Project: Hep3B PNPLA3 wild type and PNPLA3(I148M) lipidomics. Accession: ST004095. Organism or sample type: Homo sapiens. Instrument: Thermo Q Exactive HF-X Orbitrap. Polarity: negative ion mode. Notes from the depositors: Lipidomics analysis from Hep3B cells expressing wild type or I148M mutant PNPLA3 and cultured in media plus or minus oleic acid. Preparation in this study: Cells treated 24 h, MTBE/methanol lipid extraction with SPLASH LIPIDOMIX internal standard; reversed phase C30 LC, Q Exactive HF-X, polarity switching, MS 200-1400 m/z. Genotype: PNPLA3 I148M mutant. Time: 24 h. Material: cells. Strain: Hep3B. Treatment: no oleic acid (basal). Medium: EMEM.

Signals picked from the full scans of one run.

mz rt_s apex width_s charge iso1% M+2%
536.884 1268 2.0e5 22 - - -
367.961 1268 6.3e4 9 - - -
352.988 1268 5.8e4 4 - - -
231.985 1268 4.8e4 15 - - -
328.980 1268 4.4e4 17 - - -
248.945 1269 2.6e5 17 - - -
332.922 1269 1.6e5 14 - - -
584.533 1269 1.1e5 25 - - -
960.894 1269 5.9e4 6 1 62 -
248.713 1269 4.8e4 7 - - -
387.102 1269 4.7e4 15 - - -
439.888 1269 3.9e4 18 - - -
249.033 1270 2.0e5 26 - - -
248.936 1270 7.2e4 6 - - -
304.914 1270 5.8e4 13 - - -
357.011 1271 5.4e4 14 - - -
931.798 1272 2.2e5 4 1 62 15
429.151 1272 6.8e4 9 - - -
226.911 1272 4.2e4 56 - - -
267.010 1273 2.1e5 16 - - -
404.929 1273 8.6e4 12 - - -
303.914 1273 5.9e4 16 - - -
225.897 1273 4.3e4 12 - - -
249.029 1275 1.5e5 21 - - -
248.885 1275 1.2e5 13 - - -
362.941 1275 1.1e5 13 - - -
336.942 1275 7.9e4 12 - - -
359.071 1275 7.6e4 14 - - -
225.007 1275 6.4e4 7 - - -
266.932 1275 6.4e4 12 - - -
248.931 1275 6.1e4 16 - - -
879.765 1276 2.3e5 4 1 55 -
371.901 1276 6.3e4 12 1 39 -
460.118 1276 4.0e4 9 - - -
248.890 1276 1.9e5 20 - - -
373.050 1276 4.2e4 20 - - -
238.932 1277 1.8e5 19 - - -
224.880 1277 9.8e4 14 - - -
214.456 1277 6.4e4 14 - - -
400.909 1278 1.5e5 11 - - -
514.893 1278 1.1e5 9 - - -
333.938 1278 8.2e4 8 - - -
464.955 1278 5.4e4 9 - - -
470.972 1279 1.4e5 9 - - -
604.872 1279 7.7e4 5 - - -
582.880 1279 6.9e4 27 - - -
460.943 1279 4.7e4 8 - - -
624.868 1279 4.2e4 25 - - -
486.946 1279 4.1e4 29 - - -
588.898 1280 2.1e5 28 - - -
468.897 1280 1.2e5 7 - - -
606.947 1280 7.2e4 27 - - -
444.891 1280 4.9e4 6 - - -
472.917 1280 4.1e4 14 - - -
453.014 1280 3.8e4 5 - - -
724.873 1281 5.5e4 24 - - -
488.893 1281 4.2e4 5 - - -
498.916 1281 3.9e4 11 - - -
526.855 1281 3.8e4 7 - - -
646.857 1282 4.8e4 23 - - -
248.989 1282 4.5e4 10 - - -
762.601 1284 1.1e5 15 1 57 -
719.587 1284 7.4e4 14 - - -
695.655 1284 6.4e4 29 - - -
839.619 1284 4.1e4 10 - - -
735.582 1285 2.1e5 26 - - -
798.606 1285 1.1e5 10 - - -
794.633 1285 6.4e4 12 - - -
792.860 1285 4.1e4 22 - - -
843.593 1285 5.9e4 11 1 70 -
813.598 1286 3.9e5 11 1 46 14
859.588 1286 1.6e5 10 1 55 27
737.581 1286 9.2e4 23 1 38 -
769.571 1286 5.4e4 8 1 50 -
797.603 1287 1.9e5 11 - - -
715.613 1287 7.0e4 23 1 54 49
793.629 1288 1.2e5 13 - - -
736.585 1289 9.6e4 24 - - -
296.893 1291 1.0e5 28 - - -
312.888 1291 4.5e4 15 - - -
960.896 1292 1.4e5 5 - - -
664.670 1292 5.6e4 49 - - -
214.460 1293 6.8e4 6 - - -
401.925 1293 5.8e4 27 - - -
510.881 1294 1.0e5 26 - - -
578.869 1294 6.4e4 25 - - -
234.929 1294 1.0e5 27 - - -
572.925 1294 6.2e4 24 - - -
295.951 1294 5.7e4 24 - - -
566.902 1294 5.6e4 11 - - -
672.860 1294 5.2e4 24 - - -
567.537 1294 4.2e4 15 - - -
656.885 1295 1.9e5 24 1 13 -
538.959 1295 1.4e5 18 - - -
248.976 1295 8.0e4 18 - - -
541.484 1295 7.5e4 26 1 45 -
280.898 1295 7.2e4 16 - - -
674.935 1295 6.4e4 24 - - -
528.931 1295 4.4e4 15 - - -
640.911 1295 4.1e4 24 - - -
499.435 1296 2.6e5 57 - - -
248.889 1296 1.5e5 16 - - -
436.949 1296 1.1e5 78 - - -
248.936 1296 6.3e4 6 - - -
248.988 1296 5.6e4 10 - - -
536.884 1297 2.0e5 28 - - -
442.894 1297 1.2e5 28 - - -
273.980 1297 6.1e4 23 - - -
297.059 1297 5.4e4 20 - - -
464.955 1297 4.4e4 13 - - -
248.927 1297 3.9e4 11 - - -
274.977 1298 2.4e5 25 - - -
569.515 1298 6.9e4 21 - - -
503.936 1298 4.2e4 20 - - -
640.595 1299 5.9e4 10 - - -
469.913 1299 5.6e4 17 - - -
248.985 1299 5.2e4 7 - - -
597.546 1299 4.6e4 23 - - -
546.927 1299 4.3e4 21 - - -
621.475 1299 4.0e4 21 - - -
504.936 1300 3.5e5 22 1 10 -
249.035 1300 1.3e5 17 - - -
457.388 1300 7.2e4 56 1 38 -
386.940 1300 5.9e4 28 - - -
723.686 1300 5.7e4 10 1 53 -
367.961 1300 5.6e4 26 - - -
407.169 1300 5.4e4 19 - - -
352.988 1300 4.7e4 20 - - -
369.965 1300 4.0e4 12 - - -
556.502 1301 1.5e5 29 1 28 -
667.624 1301 8.5e4 11 - - -
522.915 1301 7.2e4 23 - - -
364.880 1301 5.4e4 17 - - -
324.968 1301 4.2e4 12 - - -
410.951 1301 7.8e4 24 - - -
556.881 1301 4.5e4 27 - - -
378.918 1303 2.6e5 19 - - -
402.985 1303 2.0e5 35 - - -
907.798 1303 1.5e5 4 1 65 -
332.922 1303 1.4e5 17 - - -
203.928 1303 5.4e4 30 - - -
317.951 1305 6.8e4 27 - - -
225.007 1305 4.0e4 7 - - -
404.929 1306 5.4e4 14 - - -
336.942 1306 4.4e4 19 - - -
362.941 1307 7.6e4 15 - - -
565.556 1309 1.7e5 21 - - -
691.697 1309 1.2e5 17 - - -
621.619 1309 1.1e5 16 - - -
775.791 1309 7.3e4 14 1 47 -
739.718 1309 4.5e4 14 1 53 -
1123.936 1309 4.4e4 30 - - -
767.750 1309 4.2e4 15 - - -
1097.920 1309 3.9e4 15 - - -
481.463 1309 3.8e5 56 - - -
467.447 1309 3.3e5 205 - - -
509.494 1309 2.8e5 17 - - -
537.525 1309 2.2e5 20 1 39 10
311.169 1309 2.0e5 700 1 22 -
306.919 1309 1.8e5 36 - - -
485.000 1309 1.8e5 15 1 27 41
397.369 1309 1.6e5 202 - - -
677.682 1309 1.5e5 18 1 46 -
411.384 1309 1.4e5 17 1 32 -
705.713 1309 1.3e5 14 1 51 -
663.666 1309 1.0e5 15 - - -
733.745 1309 9.4e4 14 1 52 -
719.728 1309 8.9e4 15 - - -
498.153 1309 8.3e4 12 - - -
333.938 1309 7.3e4 20 - - -
674.934 1309 6.6e4 3 - - -
531.408 1309 6.5e4 22 - - -
594.591 1309 6.4e4 14 - - -
539.505 1309 5.9e4 19 - - -
469.426 1309 5.5e4 9 - - -
525.470 1309 5.4e4 34 - - -
242.995 1309 5.4e4 10 - - -
240.928 1309 4.7e4 20 - - -
673.481 1309 4.1e4 12 1 40 -
845.870 1309 4.1e4 9 - - -
453.431 1310 3.1e5 203 - - -
551.541 1310 1.6e5 18 1 41 -
374.907 1310 1.3e5 21 - - -
241.996 1310 1.2e5 10 - - -
274.976 1310 1.1e5 4 - - -
496.482 1310 8.8e4 18 1 22 -
440.419 1310 8.5e4 15 - - -
511.473 1310 7.6e4 15 1 37 -
426.404 1310 6.6e4 25 - - -
748.763 1310 6.0e4 12 - - -
580.576 1310 5.8e4 16 - - -
789.807 1310 5.8e4 14 1 46 -
401.925 1310 5.5e4 5 - - -
803.823 1310 4.8e4 48 1 60 -
493.463 1310 4.4e4 8 - - -
647.466 1310 4.3e4 12 - - -
312.888 1310 4.1e4 4 - - -
615.503 1310 4.0e4 29 1 36 -
762.779 1310 3.9e4 39 - - -
392.956 1310 3.9e4 24 - - -
747.759 1311 7.1e4 15 - - -
692.701 1311 6.7e4 16 - - -
435.894 1311 6.1e4 27 - - -
587.472 1313 6.0e4 14 1 38 -
567.536 1313 4.1e4 19 - - -
720.733 1313 4.0e4 13 - - -
334.997 1314 2.0e5 26 - - -
566.560 1314 7.3e4 18 - - -
468.450 1315 1.1e5 199 - - -
510.497 1315 9.7e4 24 - - -
218.878 1315 9.1e4 10 - - -
559.440 1315 7.8e4 22 - - -
761.775 1315 7.6e4 14 - - -
1013.874 1315 6.5e4 5 - - -
308.916 1315 6.0e4 14 - - -
776.545 1315 3.9e4 16 - - -
324.968 1316 3.9e4 15 - - -
674.934 1316 6.4e4 61 - - -
469.913 1316 4.3e4 14 - - -
250.108 1317 6.6e4 14 - - -
247.820 1317 5.7e4 14 - - -
248.980 1317 5.2e4 12 - - -
596.918 1317 4.1e4 12 - - -
296.893 1318 9.6e4 15 - - -
273.980 1318 7.7e4 37 - - -
214.457 1318 7.3e4 32 - - -
352.988 1318 4.9e4 14 - - -
407.169 1318 4.7e4 37 - - -
504.936 1319 2.8e5 36 1 13 -
204.970 1319 1.0e5 16 - - -
430.069 1319 6.3e4 19 - - -
312.888 1319 4.5e4 11 - - -
297.059 1319 4.4e4 16 - - -
286.027 1320 1.2e5 26 - - -
364.880 1320 5.3e4 18 - - -
274.977 1321 2.5e5 43 - - -
248.941 1321 5.9e4 12 - - -
248.976 1321 5.7e4 14 - - -
249.032 1322 1.1e5 34 - - -
248.969 1322 5.9e4 24 - - -
367.961 1322 5.0e4 15 - - -
546.927 1322 3.9e4 28 - - -
410.951 1327 7.0e4 17 - - -
572.924 1328 7.5e4 42 - - -
597.546 1328 5.6e4 13 - - -
742.633 1328 4.2e4 18 - - -
481.332 1329 9.3e4 150 - - -
797.603 1332 3.4e5 14 1 51 -
859.588 1332 2.1e5 14 1 69 -
793.629 1332 1.9e5 14 - - -
843.593 1332 9.1e4 14 1 75 -
769.571 1332 6.8e4 13 1 50 -
685.506 1332 4.3e4 15 - - -
840.621 1332 4.2e4 22 - - -
811.582 1333 5.6e4 12 - - -
777.634 1333 5.4e4 16 1 68 -
248.940 1335 4.9e4 18 - - -
248.891 1335 7.9e4 9 - - -
831.853 1337 4.1e4 32 - - -
860.847 1338 4.0e4 20 - - -
839.618 1339 5.7e4 25 - - -
640.911 1339 4.4e4 40 - - -
473.282 1340 5.3e4 9 - - -
482.336 1341 4.1e4 13 - - -
578.869 1342 7.7e4 47 - - -
536.884 1343 1.5e5 43 - - -
646.856 1343 6.3e4 16 - - -
442.894 1344 1.2e5 19 - - -
248.888 1344 1.0e5 14 - - -
248.988 1344 5.5e4 7 - - -
248.977 1344 5.0e4 7 - - -
248.980 1344 4.2e4 25 - - -
248.936 1344 4.1e4 6 - - -
460.943 1344 4.0e4 7 - - -
510.881 1344 9.5e4 20 - - -
280.898 1344 7.9e4 16 - - -
295.951 1344 6.9e4 18 - - -
215.129 1344 4.0e4 69 - - -
439.888 1344 3.8e4 20 - - -
296.893 1345 1.0e5 9 - - -
249.029 1345 8.7e4 9 - - -
606.947 1345 8.0e4 26 - - -
248.885 1345 7.9e4 10 - - -
714.844 1345 5.1e4 26 - - -
312.888 1345 3.9e4 15 - - -
216.981 1346 6.9e4 19 - - -
226.965 1346 5.7e4 14 - - -
315.254 1347 4.1e4 17 - - -
249.035 1351 7.6e4 23 - - -
541.464 1355 5.2e4 24 - - -
751.716 1355 4.8e4 14 - - -
226.965 1357 3.9e4 15 - - -
248.885 1363 4.8e4 19 - - -
214.457 1365 6.8e4 34 - - -
248.972 1366 2.5e5 19 - - -
249.032 1367 7.6e4 12 - - -
569.495 1370 4.7e4 15 - - -
242.176 1375 5.4e4 120 - - -
1017.837 1376 4.4e4 33 - - -
214.460 1377 6.0e4 11 - - -
348.954 1379 5.6e4 111 - - -
248.972 1380 2.0e5 6 - - -
249.034 1381 5.2e4 28 - - -
214.457 1384 6.4e4 9 - - -
226.966 1385 5.6e4 22 - - -
781.608 1385 4.2e4 35 1 64 -
1079.859 1385 3.9e4 20 - - -
795.588 1388 4.1e4 30 - - -
248.972 1388 2.7e5 8 - - -
681.615 1388 5.0e4 27 - - -
657.475 1389 7.0e4 119 - - -
214.455 1389 5.5e4 12 - - -
248.890 1390 4.2e4 12 - - -
721.586 1391 4.3e4 54 - - -
744.599 1392 1.0e5 177 - - -
248.972 1393 2.3e5 8 - - -
685.588 1394 6.3e4 17 - - -
497.439 1394 4.5e4 218 - - -
677.544 1395 6.2e4 123 - - -
812.586 1396 3.9e4 20 - - -
1007.897 1397 5.6e4 78 - - -
226.963 1398 4.4e4 9 - - -
582.530 1399 7.5e4 39 - - -
1013.877 1399 4.4e4 20 - - -
383.353 1399 6.3e4 34 - - -
295.951 1399 5.9e4 12 - - -
701.584 1400 3.4e5 173 1 51 -
731.622 1400 2.8e5 183 - - -
439.416 1400 2.7e5 222 - - -
528.470 1400 2.0e5 186 - - -
511.473 1400 8.1e4 39 1 33 -
248.948 1400 7.6e4 6 - - -
203.928 1400 6.5e4 13 - - -
860.848 1400 4.1e4 22 - - -
693.653 1400 3.9e4 86 - - -
523.509 1401 2.0e5 129 1 37 -
609.558 1401 1.7e5 192 - - -
495.478 1402 2.6e5 146 - - -
482.466 1402 1.4e5 111 - - -
214.459 1402 7.6e4 9 - - -
369.337 1402 6.5e4 59 - - -
280.898 1402 5.5e4 13 - - -
242.995 1402 5.2e4 15 - - -
789.807 1402 4.9e4 23 1 56 -
625.578 1402 4.2e4 35 - - -
742.922 1402 4.1e4 47 - - -
326.188 1402 4.0e4 55 - - -
425.400 1403 2.6e5 220 - - -
513.452 1403 1.2e5 185 - - -
483.442 1403 9.6e4 199 1 42 -
455.411 1403 8.5e4 113 - - -
1012.874 1403 7.4e4 137 - - -
248.887 1403 7.3e4 9 - - -
398.372 1403 5.4e4 34 - - -
553.502 1403 4.6e4 147 - - -
711.654 1403 4.0e4 121 - - -
566.901 1403 3.9e4 32 - - -
581.527 1404 1.6e5 194 - - -
454.435 1404 9.8e4 150 - - -
817.838 1404 3.8e4 21 - - -
584.534 1406 1.3e5 180 - - -
213.910 1406 7.2e4 196 - - -
513.433 1406 5.3e4 133 - - -
621.475 1407 5.0e4 87 - - -
500.439 1410 1.5e5 186 - - -
724.689 1410 4.1e4 29 - - -
736.585 1411 1.6e5 157 - - -
688.957 1412 4.1e4 119 - - -
214.456 1413 6.7e4 8 - - -
720.590 1414 6.0e4 110 - - -
457.388 1417 8.5e4 154 - - -
248.889 1417 5.0e4 30 - - -
248.972 1418 2.4e5 15 - - -
542.486 1418 4.9e4 77 - - -
571.476 1418 4.8e4 6 - - -
555.499 1419 3.9e5 186 - - -
610.561 1419 7.8e4 155 - - -
668.627 1419 6.3e4 28 - - -
583.531 1422 3.0e5 186 - - -
462.323 1422 7.3e4 155 - - -
716.617 1423 4.9e4 24 - - -
696.658 1424 5.1e4 10 - - -
1142.846 1425 4.6e4 56 - - -
570.518 1425 3.9e4 46 - - -
244.900 1428 2.1e5 195 - - -
277.145 1428 4.4e4 52 - - -
239.129 1429 4.0e4 83 - - -
499.418 1430 4.3e4 147 - - -
777.634 1432 1.1e5 97 - - -
741.569 1432 4.3e4 37 - - -
839.618 1433 1.2e5 97 - - -
1018.841 1433 4.2e4 21 - - -
774.644 1433 3.9e4 32 - - -
762.601 1434 2.1e5 153 - - -
727.648 1434 8.4e4 183 - - -
721.586 1434 5.0e4 31 - - -
465.431 1434 3.9e4 43 - - -
593.443 1434 3.9e4 24 - - -
714.624 1435 9.6e4 123 - - -
811.582 1435 9.1e4 97 - - -
